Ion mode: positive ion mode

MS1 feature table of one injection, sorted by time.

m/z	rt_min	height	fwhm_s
172.967	12.59	8.1e0	4
306.872	12.59	7.1e0	6
149.020	12.60	1.2e1	2
146.984	12.60	9.1e0	6
102.518	12.60	6.1e0	5
101.071	12.61	2.7e1	3
131.528	12.61	7.1e0	4
473.332	12.62	3.6e1	4
182.969	12.62	9.4e1	6
143.965	12.62	4.7e1	5
130.964	12.62	2.0e1	7
195.996	12.63	3.3e1	3
102.037	12.63	1.7e1	5
429.299	12.64	2.7e1	5
155.977	12.65	1.4e1	8
223.046	12.65	3.0e0	5
111.520	12.66	5.9e1	4
108.970	12.66	9.4e0	5
100.511	12.68	5.1e1	10
149.950	12.68	1.7e1	4
126.976	12.68	1.6e1	8
108.966	12.68	9.1e0	5
109.517	12.69	4.1e0	6
195.991	12.71	4.3e1	5
249.925	12.71	8.1e0	6
109.020	12.71	7.1e0	6
186.974	12.72	9.1e1	5
100.508	12.72	5.5e1	8
110.517	12.72	8.1e0	3
223.992	12.73	9.1e1	6
144.973	12.73	1.8e1	5
284.928	12.73	1.5e1	4
112.952	12.74	5.1e0	4
223.989	12.75	8.6e1	8
145.958	12.75	2.7e1	3
166.974	12.75	1.3e1	3
165.988	12.76	4.1e1	3
141.963	12.77	8.3e1	7
154.973	12.77	7.6e1	15
143.963	12.78	6.1e1	13
139.988	12.79	5.3e1	8
100.017	12.79	1.7e1	4
284.920	12.81	1.9e1	3
108.023	12.81	1.4e1	11
112.974	12.81	6.1e0	4
146.995	12.81	5.1e0	5
125.968	12.83	1.5e1	4
115.962	12.83	1.1e1	4
113.016	12.84	3.8e1	16
112.519	12.84	3.1e1	3
129.049	12.84	3.0e0	6
101.509	12.85	1.2e1	5
144.981	12.86	2.2e1	5
102.094	12.86	5.1e0	6
153.974	12.87	1.8e1	6
130.972	12.88	1.6e1	4
178.997	12.88	1.6e1	6
291.905	12.90	7.1e0	4
140.990	12.90	3.4e1	4
101.066	12.90	3.0e1	6
101.072	12.92	3.2e1	8
186.982	12.93	7.5e1	3
140.962	12.93	3.7e1	5
108.953	12.93	1.0e1	6
130.972	12.94	1.7e1	3
140.997	12.96	4.6e1	6
274.904	12.97	1.0e1	7
155.982	12.98	1.1e1	4
110.516	12.98	9.9e0	5
112.513	12.99	3.0e1	4
115.966	12.99	1.3e1	5
102.025	12.99	7.1e0	4
143.961	13.00	5.9e1	9
151.973	13.01	1.4e1	6
158.964	13.02	7.6e1	14
146.984	13.02	1.0e1	5
125.969	13.03	2.3e1	2
108.020	13.03	1.4e1	8
128.958	13.03	1.4e1	6
429.311	13.04	3.2e1	3
566.517	13.04	8.1e0	3
113.514	13.04	6.1e0	3
165.984	13.05	4.3e1	16
183.972	13.05	2.0e1	5
100.010	13.05	1.6e1	5
125.972	13.06	1.9e1	4
100.510	13.06	5.6e1	11
137.983	13.06	1.5e1	5
110.518	13.06	9.1e0	4
126.962	13.06	7.5e0	5
619.448	13.07	8.3e0	4
176.980	13.07	3.1e0	4
141.959	13.08	6.6e1	8
153.950	13.08	1.1e1	4
385.302	13.10	1.9e1	5
178.994	13.11	1.7e1	4
113.961	13.12	3.5e1	6
124.959	13.12	1.0e1	4
538.523	13.12	9.4e0	3
157.989	13.12	9.1e0	4
112.518	13.13	4.4e1	4
552.497	13.13	6.1e0	4
111.523	13.14	7.9e1	15
139.981	13.14	4.5e1	2
101.507	13.14	1.0e1	4
181.977	13.15	6.1e0	5
195.993	13.16	4.5e1	9
108.960	13.17	9.1e0	6
113.014	13.17	3.3e1	4
115.967	13.17	1.7e1	7
196.021	13.17	1.4e1	5
126.976	13.18	1.2e1	7
507.303	13.18	8.0e0	4
178.988	13.19	1.6e1	4
141.002	13.22	4.0e1	6
243.881	13.22	1.6e1	6
113.967	13.23	2.9e1	4
108.528	13.24	5.1e0	6
143.962	13.25	6.6e1	6
130.964	13.25	1.4e1	7
153.963	13.26	2.1e1	5
166.995	13.27	1.3e1	6
154.971	13.29	6.6e1	7
100.005	13.29	1.0e1	5
109.518	13.29	6.1e0	5
157.993	13.30	1.0e1	3
145.957	13.31	3.0e1	5
149.978	13.31	1.0e1	5
187.974	13.31	9.4e0	4
195.997	13.32	4.6e1	6
140.943	13.32	1.5e1	3
141.001	13.33	4.6e1	5
114.011	13.33	1.6e1	5
143.958	13.34	5.7e1	6
243.879	13.35	2.1e1	4
531.367	13.35	1.7e1	6
108.021	13.35	1.1e1	4
102.030	13.35	9.1e0	5
142.987	13.36	2.0e1	5
144.978	13.37	2.0e1	5
487.338	13.38	2.4e1	4
112.521	13.40	5.2e1	15
618.608	13.40	5.1e0	5
188.981	13.41	9.1e0	5
178.985	13.42	1.5e1	6
113.968	13.43	2.6e1	2
538.508	13.43	1.1e1	3
158.964	13.44	5.4e1	5
102.088	13.47	6.1e0	3
243.885	13.49	2.6e1	5
147.945	13.49	8.6e0	4
146.980	13.50	1.2e1	3
195.995	13.50	3.9e1	4
143.963	13.51	7.8e1	13
144.984	13.51	2.3e1	7
111.522	13.52	7.2e1	16
108.021	13.52	1.3e1	5
128.946	13.52	5.1e0	6
110.960	13.52	4.4e0	4
186.977	13.53	7.9e1	9
140.951	13.53	1.9e1	4
552.557	13.53	1.1e1	3
102.037	13.53	5.7e0	4
566.527	13.54	1.0e1	5
165.981	13.55	3.9e1	3
112.515	13.57	4.1e1	8
115.960	13.57	2.1e1	3
101.070	13.58	3.3e1	17
575.392	13.58	9.1e0	3
113.015	13.59	4.4e1	5
142.984	13.59	2.8e1	4
149.981	13.59	1.2e1	4
144.994	13.60	1.4e1	8
576.499	13.60	1.1e1	4
429.300	13.60	7.7e0	7
113.510	13.60	7.1e0	5
111.453	13.60	4.6e0	4
141.953	13.61	3.7e1	4
486.405	13.61	4.1e0	4
224.989	13.62	2.7e1	6
113.966	13.62	1.9e1	8
102.505	13.62	8.1e0	6
137.972	13.63	1.7e1	5
139.988	13.64	6.7e1	15
119.013	13.66	9.1e0	5
560.495	13.66	7.1e0	6
110.019	13.69	6.4e1	22
582.575	13.69	1.9e1	4
115.967	13.69	1.6e1	5
172.985	13.69	1.3e1	5
409.260	13.69	6.1e0	3
145.956	13.71	3.3e1	14
110.520	13.71	1.6e1	8
487.332	13.71	1.4e1	3
576.531	13.71	1.3e1	5
188.977	13.71	1.3e1	6
424.376	13.72	8.9e0	5
113.954	13.73	1.8e1	6
140.999	13.75	5.4e1	5
224.993	13.76	2.7e1	6
